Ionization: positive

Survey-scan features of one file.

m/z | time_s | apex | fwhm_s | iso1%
199.988 | 388 | 8.0e6 | 19 | 3
236.939 | 388 | 7.7e6 | 19 | -
303.884 | 388 | 2.8e6 | 19 | -
394.130 | 388 | 2.0e6 | 13 | -
264.933 | 388 | 1.8e6 | 22 | -
214.003 | 388 | 1.4e6 | 16 | -
186.956 | 391 | 1.1e7 | 44 | 4
182.985 | 391 | 5.0e6 | 28 | 4
225.987 | 391 | 1.6e6 | 22 | -
223.988 | 391 | 1.5e6 | 35 | -
227.983 | 397 | 3.1e7 | 41 | 6
419.316 | 397 | 8.0e6 | 63 | 33
395.131 | 397 | 2.4e6 | 38 | -
282.910 | 397 | 2.1e6 | 16 | 18
304.892 | 397 | 1.6e6 | 25 | -
224.012 | 397 | 1.3e6 | 25 | -
113.992 | 397 | 1.3e6 | 28 | -
184.986 | 400 | 2.3e6 | 44 | -
264.934 | 400 | 1.6e6 | 47 | -
447.347 | 403 | 4.5e6 | 38 | -
303.884 | 403 | 2.6e6 | 19 | -
236.939 | 406 | 7.6e6 | 38 | -
199.987 | 406 | 1.9e6 | 19 | -
277.965 | 406 | 1.7e6 | 53 | -
145.361 | 406 | 1.4e6 | 22 | -
556.179 | 410 | 3.6e6 | 9 | 28
214.003 | 410 | 1.5e6 | 19 | -
225.987 | 410 | 1.5e6 | 47 | -
266.244 | 410 | 1.4e6 | 25 | 14
226.012 | 410 | 1.4e6 | 44 | -
199.988 | 413 | 9.1e6 | 53 | -
182.985 | 413 | 4.6e6 | 25 | -
305.050 | 416 | 2.1e6 | 16 | 25
305.554 | 416 | 2.0e6 | 9 | -
556.181 | 419 | 5.7e7 | 13 | 21
609.092 | 419 | 2.7e6 | 16 | -
297.567 | 419 | 1.8e6 | 13 | -
186.956 | 422 | 9.4e6 | 19 | -
227.983 | 425 | 2.9e7 | 19 | -
282.910 | 425 | 1.8e6 | 16 | -
223.988 | 425 | 1.8e6 | 41 | -
236.939 | 429 | 6.8e6 | 19 | -
227.983 | 432 | 2.8e7 | 16 | -
447.347 | 432 | 4.1e6 | 25 | 34
303.884 | 432 | 2.6e6 | 22 | -
304.892 | 432 | 1.8e6 | 13 | -
254.949 | 432 | 1.3e6 | 13 | -
291.101 | 435 | 9.5e6 | 13 | -
199.029 | 435 | 2.6e6 | 50 | -
184.986 | 435 | 1.9e6 | 25 | -
186.956 | 438 | 8.5e6 | 19 | 4
261.143 | 441 | 2.2e8 | 9 | 6
261.141 | 441 | 3.5e7 | 9 | 3
130.572 | 444 | 4.5e6 | 13 | -
130.573 | 444 | 3.6e6 | 13 | -
227.983 | 447 | 9.4e6 | 22 | -
186.956 | 451 | 9.0e6 | 13 | -
182.985 | 454 | 4.4e6 | 16 | 7
394.128 | 454 | 2.8e6 | 25 | -
225.987 | 454 | 1.5e6 | 41 | -
227.983 | 457 | 2.6e7 | 38 | 6
236.939 | 457 | 7.0e6 | 19 | 5
419.316 | 457 | 6.0e6 | 19 | 31
282.910 | 457 | 2.0e6 | 22 | -
277.965 | 457 | 1.8e6 | 13 | -
303.884 | 460 | 2.5e6 | 22 | 12
199.029 | 460 | 2.2e6 | 22 | -
304.892 | 460 | 1.9e6 | 31 | -
448.350 | 460 | 1.4e6 | 25 | -
266.244 | 460 | 1.4e6 | 13 | -
184.986 | 463 | 1.9e6 | 31 | 11
261.144 | 466 | 5.0e7 | 16 | 14
261.140 | 466 | 8.8e6 | 13 | -
261.144 | 469 | 6.6e7 | 9 | 10
523.171 | 469 | 2.7e6 | 16 | 18
182.985 | 473 | 4.5e6 | 19 | 8
277.965 | 473 | 2.0e6 | 16 | -
419.316 | 476 | 6.5e6 | 38 | 29
284.044 | 476 | 2.0e6 | 19 | 12
282.910 | 476 | 1.8e6 | 19 | -
169.977 | 476 | 1.5e6 | 38 | -
394.128 | 476 | 1.4e6 | 25 | -
186.956 | 479 | 1.0e7 | 16 | -
303.884 | 479 | 2.9e6 | 19 | 10
199.029 | 479 | 2.6e6 | 19 | 8
199.988 | 482 | 8.9e6 | 19 | 6
307.095 | 482 | 1.6e6 | 16 | -
291.096 | 485 | 1.6e7 | 16 | -
292.103 | 485 | 3.1e6 | 19 | 25
145.357 | 485 | 1.5e6 | 76 | -
291.099 | 488 | 1.9e8 | 13 | 9
291.101 | 488 | 1.2e8 | 19 | 0
145.551 | 488 | 1.6e7 | 13 | -
145.551 | 488 | 5.6e6 | 9 | -
581.195 | 488 | 4.7e6 | 9 | -
145.552 | 488 | 2.8e6 | 19 | -
145.549 | 488 | 2.6e6 | 13 | -
227.983 | 488 | 2.0e6 | 25 | -
390.018 | 491 | 2.0e6 | 13 | -
145.358 | 495 | 1.4e6 | 28 | -
